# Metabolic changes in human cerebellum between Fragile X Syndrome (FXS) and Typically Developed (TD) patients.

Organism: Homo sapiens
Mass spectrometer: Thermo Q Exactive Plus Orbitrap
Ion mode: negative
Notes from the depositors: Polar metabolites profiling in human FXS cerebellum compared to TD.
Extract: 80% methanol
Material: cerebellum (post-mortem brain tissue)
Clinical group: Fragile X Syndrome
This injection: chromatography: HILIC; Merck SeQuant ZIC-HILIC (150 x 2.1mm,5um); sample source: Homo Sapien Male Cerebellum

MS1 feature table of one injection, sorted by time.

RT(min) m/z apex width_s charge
8.69 126.030 2.0e4 13 -
8.69 328.059 1.9e4 7 -
8.69 328.990 1.8e4 9 -
8.71 99.925 1.3e5 10 -
8.71 216.853 1.2e5 10 -
8.71 306.077 1.1e5 12 -
8.71 115.920 1.0e5 12 -
8.71 231.023 8.2e4 6 -
8.71 307.009 5.0e4 11 -
8.71 223.994 4.2e4 7 -
8.71 177.965 2.9e4 13 -
8.71 172.142 2.7e4 108 -
8.71 203.960 2.7e4 12 -
8.71 309.004 2.4e4 10 1
8.71 441.035 2.3e4 12 1
8.71 101.933 2.1e4 10 -
8.71 200.173 1.9e4 12 -
8.71 379.116 1.9e4 9 -
8.71 287.944 1.8e4 7 -
8.72 285.964 6.2e4 12 -
8.72 359.045 2.5e4 3 -
8.74 184.970 1.2e5 10 -
8.74 337.063 1.2e5 9 1
8.74 227.960 1.2e5 8 -
8.74 243.977 7.5e4 8 -
8.74 382.101 6.6e4 10 1
8.74 181.976 6.5e4 9 -
8.74 314.975 6.4e4 8 1
8.74 162.957 6.2e4 54 -
8.74 357.134 5.0e4 10 -
8.74 353.037 4.6e4 9 1
8.74 215.960 4.5e4 10 -
8.74 372.996 3.6e4 10 -
8.74 405.066 3.3e4 9 -
8.74 295.094 3.1e4 8 -
8.74 93.000 3.0e4 64 -
8.74 276.998 2.9e4 10 -
8.74 540.037 2.9e4 9 -
8.74 139.980 2.8e4 7 -
8.74 171.006 2.7e4 10 -
8.74 488.163 2.5e4 10 -
8.74 138.019 2.0e4 12 -
8.74 301.938 2.0e4 10 -
8.74 252.005 2.0e4 7 -
8.74 353.967 1.9e4 12 -
8.74 246.971 1.1e5 8 1
8.76 101.060 1.7e5 108 -
8.76 74.023 1.4e5 12 -
8.76 383.084 1.3e5 9 1
8.76 371.001 1.1e5 9 -
8.76 165.959 7.7e4 9 -
8.76 202.981 5.0e4 12 -
8.76 247.970 4.9e4 8 -
8.76 337.051 2.7e4 9 -
8.76 429.105 2.6e4 9 -
8.76 586.058 2.2e4 9 1
8.77 331.055 7.7e4 10 1
8.77 425.137 2.6e4 10 1
8.77 386.975 1.9e4 13 -
8.77 556.165 1.9e4 10 -
8.79 157.086 1.3e5 136 -
8.79 120.065 1.1e5 138 -
8.79 174.028 9.8e4 13 -
8.79 351.014 7.8e4 10 1
8.79 221.971 6.8e4 12 -
8.79 147.042 5.8e4 12 -
8.79 417.022 5.1e4 10 -
8.79 350.017 3.9e4 9 -
8.79 191.019 3.8e4 9 -
8.79 399.058 3.3e4 9 -
8.79 182.988 3.1e4 96 -
8.79 311.980 3.1e4 10 -
8.79 186.025 2.6e4 15 -
8.79 141.055 2.3e4 6 -
8.79 375.020 2.2e4 9 -
8.79 361.102 2.2e4 9 -
8.79 551.993 1.9e4 9 1
8.81 174.017 1.2e5 6 -
8.81 110.984 3.8e4 12 -
8.81 201.965 3.2e4 13 -
8.81 147.029 2.9e4 17 -
8.81 110.024 2.9e4 61 -
8.81 381.032 2.9e4 10 -
8.81 451.087 2.7e4 10 -
8.81 448.945 2.6e4 10 1
8.81 419.017 2.2e4 10 -
8.81 411.009 2.1e4 10 1
8.81 514.249 1.9e4 10 -
8.82 546.051 2.5e4 9 1
8.84 219.976 1.6e5 13 -
8.84 78.958 8.9e4 17 -
8.84 411.079 8.5e4 8 -
8.84 377.014 6.3e4 9 -
8.84 146.101 2.6e4 12 -
8.84 389.097 2.5e4 9 -
8.84 133.065 2.3e4 31 -
8.84 186.157 2.1e4 7 -
8.84 500.233 2.1e4 15 1
8.84 427.053 1.9e4 9 -
8.84 359.050 4.2e4 10 1
8.84 398.996 3.1e4 12 -
8.84 524.068 2.9e4 8 1
8.86 271.972 1.8e5 16 -
8.86 115.039 1.7e5 20 -
8.86 112.039 1.7e5 15 -
8.86 349.089 5.4e4 7 -
8.86 220.974 3.6e4 14 -
8.86 379.009 2.8e4 10 1
8.86 111.044 2.7e4 10 -
8.86 351.094 2.5e4 12 -
8.86 378.011 2.1e4 10 -
8.86 486.218 2.0e4 13 -
8.86 223.028 1.9e4 10 -
8.86 365.058 4.9e4 10 1
8.86 387.045 4.3e4 9 1
8.88 329.112 5.3e4 10 1
8.88 173.118 4.0e4 63 -
8.88 97.028 3.5e4 29 -
8.88 122.984 3.2e4 13 -
8.88 183.102 2.3e4 9 -
8.89 393.053 2.7e4 10 -
8.91 115.003 1.8e5 12 -
8.91 131.082 1.7e5 12 -
8.91 163.061 8.2e4 6 -
8.91 256.963 7.9e4 12 -
8.91 92.024 6.7e4 6 -
8.91 120.056 6.7e4 7 -
8.91 91.029 6.6e4 6 -
8.91 150.066 6.6e4 4 -
8.91 97.039 3.4e4 44 -
8.91 126.055 3.3e4 35 -
8.91 510.052 3.0e4 6 -
8.91 385.129 3.0e4 12 -
8.91 160.061 2.6e4 10 -
8.91 228.064 2.5e4 15 -
8.91 357.107 2.4e4 9 -
8.91 267.073 2.3e4 12 -
8.91 106.917 2.1e4 9 -
8.91 313.959 5.1e4 13 -
8.91 336.999 2.8e4 9 -
8.93 335.003 9.4e4 7 -
8.93 329.061 9.0e4 8 1
8.93 211.996 5.2e4 12 -
8.93 209.953 4.6e4 13 -
8.93 291.951 3.2e4 13 -
8.93 356.985 2.7e4 9 -
8.93 101.034 2.6e4 25 -
8.93 74.990 2.3e4 9 -
8.93 183.138 2.1e4 6 -
8.94 301.066 3.0e4 9 -
8.94 379.089 2.0e4 9 -
8.96 236.015 3.4e4 9 -
8.98 300.049 7.9e4 24 1
8.98 174.054 5.6e4 6 -
8.98 362.999 5.4e4 8 -
8.98 259.019 4.4e4 20 -
8.98 152.011 2.8e4 15 -
8.98 384.981 2.5e4 9 -
8.98 364.993 1.9e4 9 -
8.98 436.145 2.1e4 9 -
9.00 206.958 7.5e4 13 -
9.00 320.988 5.8e4 10 -
9.00 143.975 5.1e4 9 -
9.00 216.135 4.4e4 16 -
9.00 143.034 2.6e4 19 -
9.00 322.983 2.6e4 8 -
9.01 342.970 3.0e4 8 -
9.01 233.955 2.6e4 10 -
9.03 154.011 1.5e5 12 -
9.03 231.955 1.3e5 8 -
9.03 261.097 6.4e4 10 -
9.03 287.050 4.4e4 6 -
9.03 143.959 4.2e4 12 -
9.03 676.093 3.1e4 11 -
9.03 147.029 3.1e4 6 -
9.03 154.061 2.8e4 16 -
9.03 169.985 2.8e4 13 -
9.03 201.113 2.3e4 26 -
9.03 110.999 2.3e4 50 -
9.03 209.978 2.1e4 7 -
9.03 138.019 2.0e4 29 -
9.03 394.135 2.0e4 7 -
9.03 305.886 1.9e4 9 -
9.03 428.073 1.8e4 9 -
9.03 271.933 2.2e4 9 -
9.05 238.870 1.4e5 47 -
9.05 239.871 7.9e4 45 -
9.05 194.004 4.2e4 10 -
9.05 271.948 3.3e4 10 -
9.05 136.918 3.1e4 13 -
9.05 116.923 3.1e4 6 -
9.05 262.819 2.2e4 9 -
9.05 293.915 2.2e4 8 -
9.05 152.071 2.0e4 22 -
9.08 240.871 1.8e5 47 -
9.08 234.872 1.1e5 47 -
9.08 99.925 1.1e5 22 -
9.08 217.083 1.0e5 13 -
9.08 242.873 8.1e4 41 -
9.08 246.146 2.6e4 15 -
9.08 171.006 2.5e4 10 -
9.08 338.796 2.4e4 41 -
9.08 372.964 2.3e4 9 -
9.08 144.915 2.3e4 34 -
9.08 240.112 2.1e4 13 -
9.08 220.101 2.0e4 11 -
9.08 295.035 1.9e4 12 -
9.10 155.070 2.9e4 51 -
9.10 334.798 2.1e4 36 -
9.10 132.899 2.0e4 40 -
9.10 404.105 1.9e4 10 -
9.13 93.000 2.6e4 48 -
9.13 217.854 2.6e4 37 -
9.15 273.038 1.6e5 11 -
9.15 236.870 7.7e4 44 -
9.15 340.125 3.5e4 46 -
9.15 337.797 3.1e4 16 -
9.15 168.049 3.0e4 83 -
9.18 92.928 1.7e5 87 -
9.18 133.013 9.7e4 12 -
9.18 122.966 5.1e4 40 -
9.18 215.906 3.0e4 9 -
9.18 182.864 3.0e4 38 -
9.18 156.066 2.2e4 15 -
9.18 426.023 2.2e4 15 1
9.18 487.101 3.9e4 9 1
9.20 274.105 6.1e4 10 1
9.20 74.992 3.5e4 23 -
9.20 188.939 3.4e4 31 -
9.20 340.796 3.3e4 41 1
9.20 164.954 2.0e4 28 -
9.22 100.984 1.8e5 152 -
9.22 230.114 6.5e4 9 1
9.22 240.888 6.4e4 34 -
9.22 247.094 4.2e4 15 -
9.22 107.049 2.4e4 45 -
9.22 339.797 2.3e4 26 -
9.22 162.913 2.0e4 31 -
9.22 180.957 2.0e4 10 -
9.25 98.023 1.0e5 16 -
9.25 118.022 3.3e4 12 -
9.25 202.890 3.2e4 37 -
9.25 109.941 3.0e4 102 -
9.25 192.854 2.8e4 20 -
9.25 166.858 2.7e4 34 -
9.25 203.067 2.6e4 7 -
9.25 242.883 2.5e4 13 -
9.25 100.003 2.5e4 28 -
9.25 234.839 3.3e4 60 -
9.25 261.038 2.9e4 9 -
9.27 161.913 1.3e5 44 -
9.27 136.918 4.1e4 16 -
9.27 201.906 4.1e4 44 -
9.27 172.105 2.4e4 37 -
9.27 280.871 1.8e4 21 -
9.30 132.056 1.4e5 9 -
9.30 122.035 7.5e4 6 -
9.30 131.034 7.4e4 10 -
9.30 136.051 7.0e4 9 -
9.30 120.056 6.7e4 7 -
9.30 91.029 5.7e4 13 -
9.30 216.869 5.6e4 37 -
9.30 163.061 5.5e4 10 -
9.30 134.035 5.2e4 7 -
9.30 105.045 4.6e4 7 -
9.30 150.066 4.5e4 18 -
9.30 186.078 4.3e4 6 -
9.30 194.876 3.4e4 26 -
9.30 243.099 3.1e4 12 -
9.30 130.925 2.7e4 40 -
9.30 124.051 2.4e4 7 -
9.30 108.020 2.1e4 6 -
9.30 111.044 2.1e4 23 -
9.30 173.046 2.0e4 6 -
9.30 226.844 2.0e4 29 -
9.32 123.044 1.1e5 44 -
9.32 138.909 5.1e4 142 -
9.32 190.858 5.0e4 38 -
9.32 140.965 2.5e4 32 -
9.32 256.847 1.9e4 52 -
9.35 116.930 8.9e4 7 -
9.35 258.039 4.1e4 10 -
9.37 91.930 9.5e4 228 -
9.37 162.959 5.0e4 37 -
9.37 214.898 2.8e4 40 -
9.37 230.851 2.5e4 33 -
9.37 273.157 1.8e4 22 -
9.40 182.931 3.2e4 32 -
9.40 260.089 2.8e4 14 -
9.40 322.834 2.6e4 24 -
9.40 174.915 2.5e4 23 -
9.40 168.910 2.2e4 35 -
9.40 306.860 2.1e4 30 -
9.40 253.050 2.7e4 9 -
9.42 129.055 1.4e5 29 -
9.42 94.925 3.4e4 40 -
9.42 190.848 2.1e4 19 -
9.42 220.887 1.8e4 31 -
9.44 200.895 7.8e4 35 -
9.44 256.862 3.4e4 35 -
9.44 116.932 2.8e4 6 -
9.44 138.940 2.5e4 40 -
9.44 294.831 2.5e4 30 -
9.44 244.875 2.4e4 18 -
9.44 175.061 2.4e4 6 -
9.44 170.081 1.9e4 15 -
9.47 116.923 3.9e4 19 -
9.47 244.906 2.9e4 29 -
9.47 127.039 2.4e4 37 -
9.47 260.137 2.1e4 9 -
9.47 191.107 1.9e4 6 -
9.47 239.017 1.4e5 11 -
9.47 302.022 2.1e4 32 -
9.49 143.915 1.6e5 16 -
9.49 156.920 5.4e4 44 -
9.49 233.078 5.1e4 19 -
9.49 250.947 4.6e4 12 -
9.49 151.039 2.9e4 56 -
9.49 260.999 2.9e4 13 -
9.49 252.942 2.6e4 10 -
9.49 228.932 2.6e4 20 -
9.49 215.906 2.6e4 20 -
9.49 93.016 2.0e4 35 -
9.49 114.055 1.9e4 13 -
9.52 202.119 5.3e4 13 -
9.52 74.992 4.1e4 69 -
9.52 166.957 3.5e4 44 -
9.52 125.060 2.0e4 13 -
9.54 201.986 3.7e4 12 -
9.54 214.908 2.8e4 31 -
9.57 99.925 1.0e5 101 -
9.57 213.942 4.0e4 12 -
9.57 161.993 4.0e4 12 -
9.57 111.044 2.6e4 64 -
9.57 191.019 2.5e4 44 -
9.57 235.924 2.2e4 7 -
9.57 186.114 2.0e4 9 -
9.59 232.130 7.1e4 11 -
9.59 164.863 3.8e4 35 -
9.59 239.937 3.1e4 11 -
9.59 229.012 2.9e4 12 -
9.59 144.915 2.2e4 7 -
9.59 150.001 2.2e4 16 -
9.59 217.960 2.0e4 10 -
9.59 351.100 1.8e4 13 -
9.59 283.932 1.8e4 7 -
9.61 131.034 3.6e4 22 -
9.61 178.933 2.3e4 10 -
9.64 207.139 2.0e4 18 -
9.64 245.114 1.8e4 7 -
9.66 133.013 1.3e5 4 -
9.66 172.105 2.8e4 19 -
9.66 103.002 2.4e4 16 -
9.69 118.926 1.6e5 22 -
9.69 219.062 4.8e4 12 -
9.69 218.974 2.1e4 12 -
9.69 219.992 2.0e4 12 -
9.71 189.077 3.1e4 13 -
9.71 110.024 2.4e4 26 -
9.71 259.963 2.0e4 16 -
9.71 355.042 1.9e4 10 -
9.72 342.057 2.1e4 13 -
9.74 234.976 1.6e5 13 -
9.74 115.002 1.6e5 6 -
9.74 116.930 1.0e5 13 -
9.74 82.029 5.7e4 19 -
9.74 137.035 4.5e4 13 -
9.74 437.022 3.5e4 9 -
9.74 149.046 3.0e4 10 -
9.74 147.067 2.8e4 10 -
9.74 241.018 2.3e4 10 -
9.74 334.902 2.2e4 13 -
9.74 201.113 2.1e4 40 -
9.74 231.135 1.9e4 10 -
9.74 374.894 1.8e4 15 -
9.74 232.990 4.4e4 12 -
9.74 288.132 1.9e4 10 -
9.76 133.991 1.8e5 18 -
9.76 170.996 7.5e4 16 -
9.76 261.979 5.7e4 13 -
9.76 324.947 5.1e4 12 -
9.76 217.029 4.8e4 9 -
9.76 219.036 4.1e4 13 -
9.76 186.078 3.8e4 12 -
9.76 107.024 3.7e4 10 -
9.76 318.948 3.7e4 12 1
9.76 105.045 3.4e4 12 -
9.76 217.012 3.3e4 13 -
9.76 253.984 3.0e4 12 -
9.76 139.006 2.3e4 16 -
9.76 245.028 2.1e4 12 -
9.76 305.969 1.9e4 6 -
9.76 142.050 1.8e4 10 -
9.77 236.971 7.1e4 12 -
9.77 415.041 5.8e4 9 1
9.77 321.947 4.1e4 10 -
9.77 322.946 3.2e4 11 -
9.77 481.001 2.5e4 7 1
9.79 215.032 1.4e5 10 -
9.79 276.980 1.3e5 12 -
